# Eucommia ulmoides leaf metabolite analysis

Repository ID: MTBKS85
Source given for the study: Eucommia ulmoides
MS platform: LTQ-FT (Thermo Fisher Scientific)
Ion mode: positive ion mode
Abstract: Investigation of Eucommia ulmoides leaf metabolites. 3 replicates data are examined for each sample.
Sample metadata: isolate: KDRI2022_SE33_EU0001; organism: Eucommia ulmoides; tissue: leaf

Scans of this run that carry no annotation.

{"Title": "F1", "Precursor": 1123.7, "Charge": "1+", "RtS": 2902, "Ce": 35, "MZ": [1065.6, 1105.7, 994.6, 1037.6, 1066.6, 1095.6, 863.5], "h": [1000, 233, 71, 39, 34, 32, 23]}

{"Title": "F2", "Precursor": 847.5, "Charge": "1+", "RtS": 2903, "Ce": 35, "MZ": [569.3, 519.3, 351.3, 777.4, 760.5, 499.3, 685.4], "h": [1000, 539, 54, 41, 33, 29, 21]}

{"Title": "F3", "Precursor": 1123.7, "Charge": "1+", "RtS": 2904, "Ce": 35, "MZ": [1065.6, 1105.7, 994.6, 1037.6, 1095.7, 1066.6, 863.6], "h": [1000, 258, 76, 42, 34, 30, 23]}

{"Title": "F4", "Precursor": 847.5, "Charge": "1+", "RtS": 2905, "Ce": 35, "MZ": [569.3, 519.3, 351.3, 760.5, 777.5, 828.5, 499.3, 570.3, 761.5, 829.5, 685.6, 691.4], "h": [1000, 498, 50, 49, 32, 28, 28, 27, 26, 23, 23, 21]}

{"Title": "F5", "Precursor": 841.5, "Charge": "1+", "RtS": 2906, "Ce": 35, "MZ": [533.3, 549.3, 679.4], "h": [1000, 632, 33]}

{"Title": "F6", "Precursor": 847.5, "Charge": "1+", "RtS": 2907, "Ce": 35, "MZ": [569.3, 519.3, 760.5, 828.5, 761.5, 759.6, 351.3, 777.5, 829.5, 536.4, 551.3, 499.3, 552.4, 748.5, 685.5, 691.4, 535.3], "h": [1000, 452, 232, 107, 75, 48, 45, 44, 40, 39, 32, 31, 30, 27, 22, 22, 21]}

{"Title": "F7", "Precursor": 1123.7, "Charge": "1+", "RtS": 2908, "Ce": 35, "MZ": [1065.6, 1105.6, 994.6, 1037.7, 1095.7, 1066.7, 863.5], "h": [1000, 247, 73, 37, 32, 30, 23]}

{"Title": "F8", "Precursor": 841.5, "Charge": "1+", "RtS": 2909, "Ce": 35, "MZ": [533.3, 549.3, 679.4], "h": [1000, 970, 32]}

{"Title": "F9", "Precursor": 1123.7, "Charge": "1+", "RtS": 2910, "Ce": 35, "MZ": [1065.6, 1105.7, 994.6, 1037.6, 1095.7, 1066.7, 863.6], "h": [1000, 252, 79, 38, 34, 32, 21]}

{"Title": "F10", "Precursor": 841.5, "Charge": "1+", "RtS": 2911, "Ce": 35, "MZ": [549.3, 533.4, 679.5], "h": [1000, 856, 26]}

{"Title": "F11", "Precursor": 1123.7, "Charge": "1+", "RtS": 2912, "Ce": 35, "MZ": [1065.6, 1105.7, 994.6, 1037.6, 1066.7, 1095.8, 863.6, 898.6], "h": [1000, 247, 77, 36, 31, 30, 21, 20]}

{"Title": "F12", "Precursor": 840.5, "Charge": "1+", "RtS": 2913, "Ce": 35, "MZ": [549.3, 533.3, 679.3], "h": [1000, 775, 45]}

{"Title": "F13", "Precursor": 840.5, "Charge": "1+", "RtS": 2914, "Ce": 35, "MZ": [549.3, 533.3, 679.4], "h": [1000, 711, 37]}

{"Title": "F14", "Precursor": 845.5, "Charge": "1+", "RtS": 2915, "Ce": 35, "MZ": [759.4, 827.5, 535.3, 551.3, 747.5, 775.4, 707.4, 689.4, 776.5, 729.4, 683.5, 733.5], "h": [1000, 288, 142, 118, 101, 33, 33, 31, 25, 24, 23, 20]}

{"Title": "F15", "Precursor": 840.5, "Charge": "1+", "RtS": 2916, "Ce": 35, "MZ": [549.3, 533.3, 679.5], "h": [1000, 739, 21]}

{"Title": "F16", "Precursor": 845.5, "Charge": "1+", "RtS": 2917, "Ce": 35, "MZ": [759.4, 827.5, 535.3, 551.3, 747.5, 775.4, 707.4, 689.4, 776.5, 683.5, 733.5, 729.4], "h": [1000, 295, 153, 128, 113, 34, 32, 28, 25, 25, 22, 21]}

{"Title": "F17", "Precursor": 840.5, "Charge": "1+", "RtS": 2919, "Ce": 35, "MZ": [549.3, 533.4, 679.5], "h": [1000, 751, 37]}

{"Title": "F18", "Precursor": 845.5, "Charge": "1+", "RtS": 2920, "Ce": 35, "MZ": [759.4, 827.5, 535.3, 551.3, 747.4, 826.7, 775.4, 707.3, 776.4, 689.4, 683.5, 729.5, 536.3, 519.3, 533.4], "h": [1000, 289, 179, 142, 124, 48, 40, 40, 27, 26, 24, 23, 21, 20, 20]}

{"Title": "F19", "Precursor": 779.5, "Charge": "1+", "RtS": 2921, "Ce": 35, "MZ": [501.3, 519.3, 283.2, 469.2, 617.4], "h": [1000, 588, 40, 26, 26]}

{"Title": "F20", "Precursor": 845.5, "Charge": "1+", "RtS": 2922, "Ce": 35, "MZ": [759.4, 827.5, 535.3, 551.2, 747.4, 826.5, 775.4, 519.4, 683.4, 536.3, 689.3, 707.5, 533.4, 567.3, 776.4, 733.5, 553.4], "h": [1000, 319, 234, 176, 138, 63, 43, 41, 32, 32, 29, 29, 28, 25, 25, 23, 22]}

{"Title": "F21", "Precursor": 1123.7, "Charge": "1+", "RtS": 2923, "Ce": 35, "MZ": [1065.6, 1105.7, 994.6, 1037.6, 1095.6, 1066.7, 863.6], "h": [1000, 255, 74, 39, 35, 27, 23]}

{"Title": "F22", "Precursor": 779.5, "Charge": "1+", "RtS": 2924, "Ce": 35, "MZ": [501.3, 519.3, 283.2, 469.3, 617.5], "h": [1000, 488, 30, 28, 24]}

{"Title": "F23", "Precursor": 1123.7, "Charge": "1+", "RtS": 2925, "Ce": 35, "MZ": [1065.6, 1105.7, 994.6, 1095.6, 1037.6, 1066.6, 863.4], "h": [1000, 243, 77, 36, 35, 28, 24]}

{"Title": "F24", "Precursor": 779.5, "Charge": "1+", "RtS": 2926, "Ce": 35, "MZ": [501.3, 519.3, 283.3, 469.3, 617.4], "h": [1000, 490, 28, 26, 22]}

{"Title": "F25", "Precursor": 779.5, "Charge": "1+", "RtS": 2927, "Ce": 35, "MZ": [501.3, 519.3, 469.3, 283.3, 502.2], "h": [1000, 458, 27, 26, 21]}

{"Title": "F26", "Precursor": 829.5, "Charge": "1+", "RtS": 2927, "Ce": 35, "MZ": [535.3, 759.4, 465.2], "h": [1000, 88, 50]}

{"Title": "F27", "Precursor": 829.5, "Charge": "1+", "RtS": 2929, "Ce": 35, "MZ": [535.3, 759.4, 465.4], "h": [1000, 86, 39]}

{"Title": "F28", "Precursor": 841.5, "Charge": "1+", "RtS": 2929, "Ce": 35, "MZ": [533.3, 549.3, 823.5, 679.5, 743.4], "h": [1000, 764, 63, 39, 25]}

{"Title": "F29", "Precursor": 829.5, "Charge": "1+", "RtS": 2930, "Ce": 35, "MZ": [535.3, 759.4, 465.3], "h": [1000, 89, 58]}

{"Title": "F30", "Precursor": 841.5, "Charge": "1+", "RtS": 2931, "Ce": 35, "MZ": [533.3, 549.3, 823.4, 679.4, 534.3, 743.3, 315.2], "h": [1000, 916, 56, 34, 26, 25, 21]}

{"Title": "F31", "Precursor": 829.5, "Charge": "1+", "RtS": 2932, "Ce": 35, "MZ": [535.4, 759.4, 465.4], "h": [1000, 84, 55]}

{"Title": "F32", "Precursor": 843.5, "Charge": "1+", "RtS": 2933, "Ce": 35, "MZ": [825.5, 535.3, 549.3, 550.4, 534.3, 745.4, 533.3, 531.3, 773.4, 551.4, 731.4, 331.3, 465.3], "h": [1000, 504, 304, 167, 154, 144, 105, 92, 50, 38, 28, 26, 21]}

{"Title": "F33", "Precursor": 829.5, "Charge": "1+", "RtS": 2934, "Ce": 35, "MZ": [535.4, 759.4, 465.2], "h": [1000, 94, 53]}

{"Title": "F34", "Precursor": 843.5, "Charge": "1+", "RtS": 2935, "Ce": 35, "MZ": [825.5, 535.3, 549.3, 550.3, 745.4, 534.3, 531.3, 533.3, 773.4, 551.5, 731.5, 331.3], "h": [1000, 447, 283, 136, 133, 117, 110, 72, 50, 27, 24, 21]}

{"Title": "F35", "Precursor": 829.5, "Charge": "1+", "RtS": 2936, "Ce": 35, "MZ": [535.3, 759.4, 465.3], "h": [1000, 92, 51]}

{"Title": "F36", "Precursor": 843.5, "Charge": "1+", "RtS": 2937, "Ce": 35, "MZ": [825.5, 535.3, 549.3, 745.4, 550.3, 531.3, 534.3, 533.3, 773.4, 551.3, 731.5, 465.3], "h": [1000, 451, 292, 136, 113, 100, 92, 64, 49, 26, 22, 21]}

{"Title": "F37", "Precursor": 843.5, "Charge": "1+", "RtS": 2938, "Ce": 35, "MZ": [825.5, 535.4, 549.3, 745.4, 531.4, 534.4, 550.3, 533.3, 773.4, 757.3, 551.3, 331.3], "h": [1000, 460, 300, 137, 116, 97, 95, 67, 47, 42, 34, 31]}

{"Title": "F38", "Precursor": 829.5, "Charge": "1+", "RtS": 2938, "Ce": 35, "MZ": [535.3, 759.4, 465.3], "h": [1000, 102, 58]}

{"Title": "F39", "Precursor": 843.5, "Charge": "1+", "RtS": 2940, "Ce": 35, "MZ": [825.5, 535.4, 549.3, 757.4, 745.5, 531.3, 534.5, 533.3, 550.4, 773.4, 551.3, 731.5, 331.3, 465.4], "h": [1000, 416, 272, 185, 145, 107, 94, 83, 73, 43, 42, 27, 21, 21]}

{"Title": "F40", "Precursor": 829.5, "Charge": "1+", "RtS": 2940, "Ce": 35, "MZ": [535.3, 759.4, 465.3], "h": [1000, 90, 53]}

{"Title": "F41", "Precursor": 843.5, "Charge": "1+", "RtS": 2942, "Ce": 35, "MZ": [825.5, 757.4, 535.3, 549.3, 533.3, 745.4, 551.3, 531.3, 550.3, 534.3, 773.4, 731.5, 676.4, 705.5], "h": [1000, 796, 326, 221, 162, 149, 119, 90, 57, 51, 42, 32, 23, 21]}

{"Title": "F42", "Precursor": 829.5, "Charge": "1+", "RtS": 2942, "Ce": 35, "MZ": [535.3, 759.4, 465.4], "h": [1000, 82, 52]}

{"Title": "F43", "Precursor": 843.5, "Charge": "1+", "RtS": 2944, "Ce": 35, "MZ": [757.4, 825.5, 533.3, 551.4, 535.3, 745.4, 549.3, 531.3, 550.6], "h": [1000, 478, 143, 114, 111, 89, 75, 33, 27]}

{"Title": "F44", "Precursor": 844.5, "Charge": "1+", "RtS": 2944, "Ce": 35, "MZ": [757.4, 825.5, 758.4, 533.3, 826.5, 551.4, 535.4, 745.4, 549.3, 534.4, 552.4, 746.5, 536.4, 550.6, 531.3], "h": [1000, 407, 335, 201, 186, 174, 109, 90, 68, 59, 48, 44, 33, 29, 24]}

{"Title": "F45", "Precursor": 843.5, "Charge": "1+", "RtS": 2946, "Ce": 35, "MZ": [757.4, 825.5, 551.3, 533.4, 745.5, 535.4, 549.3, 727.5], "h": [1000, 335, 139, 132, 79, 43, 24, 20]}

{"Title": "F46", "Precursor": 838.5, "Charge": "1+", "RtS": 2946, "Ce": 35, "MZ": [733.4, 708.4, 820.6, 805.8, 819.6, 687.6, 734.4, 543.2, 507.3, 807.1, 764.7, 694.5, 508.6, 828.7, 529.1, 785.5, 765.7, 707.8, 611.4, 791.4, 553.8, 513.2, 663.1, 639.4, 605.7, 641.4, 640.5, 659.5], "h": [1000, 889, 835, 825, 796, 773, 764, 704, 675, 655, 596, 582, 564, 539, 538, 537, 517, 495, 472, 469, 450, 424, 390, 369, 368, 365, 362, 339]}

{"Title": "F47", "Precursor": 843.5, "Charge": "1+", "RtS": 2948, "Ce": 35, "MZ": [757.4, 825.5, 551.4, 533.3, 745.5], "h": [1000, 257, 133, 122, 63]}

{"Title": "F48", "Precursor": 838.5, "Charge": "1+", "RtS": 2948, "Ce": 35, "MZ": [543.5, 623.3, 820.3, 733.5, 708.2, 734.4, 612.2, 657.4, 785.2, 751.1, 409.2, 607.4, 830.1, 611.2, 792.4, 723.7, 821.2, 750.2, 685.8, 740.9, 822.1, 561.3, 715.8, 639.3, 550.4, 598.4, 685.1, 777.8], "h": [1000, 933, 933, 819, 772, 769, 681, 616, 419, 418, 383, 348, 341, 331, 281, 277, 245, 241, 238, 230, 225, 221, 219, 218, 216, 203, 203, 190]}

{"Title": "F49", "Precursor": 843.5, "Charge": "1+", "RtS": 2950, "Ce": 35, "MZ": [757.4, 825.5, 551.3, 533.3, 745.5], "h": [1000, 252, 142, 116, 55]}

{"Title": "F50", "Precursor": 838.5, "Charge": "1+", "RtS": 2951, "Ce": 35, "MZ": [820.4, 657.5, 829.8, 821.4, 612.5, 504.4, 719.7, 769.5, 515.7, 543.3, 508.6, 694.5, 699.0, 623.3, 805.8, 631.6, 784.8, 583.4, 733.8, 708.5, 659.1, 553.4, 751.2, 791.6, 779.7, 625.3, 556.5, 611.5], "h": [1000, 433, 415, 400, 375, 372, 365, 349, 335, 296, 256, 235, 207, 203, 199, 198, 194, 193, 192, 192, 189, 188, 182, 179, 177, 173, 168, 162]}

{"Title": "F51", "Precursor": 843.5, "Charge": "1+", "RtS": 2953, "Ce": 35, "MZ": [757.4, 825.5, 551.3, 533.4, 745.4], "h": [1000, 241, 134, 121, 56]}
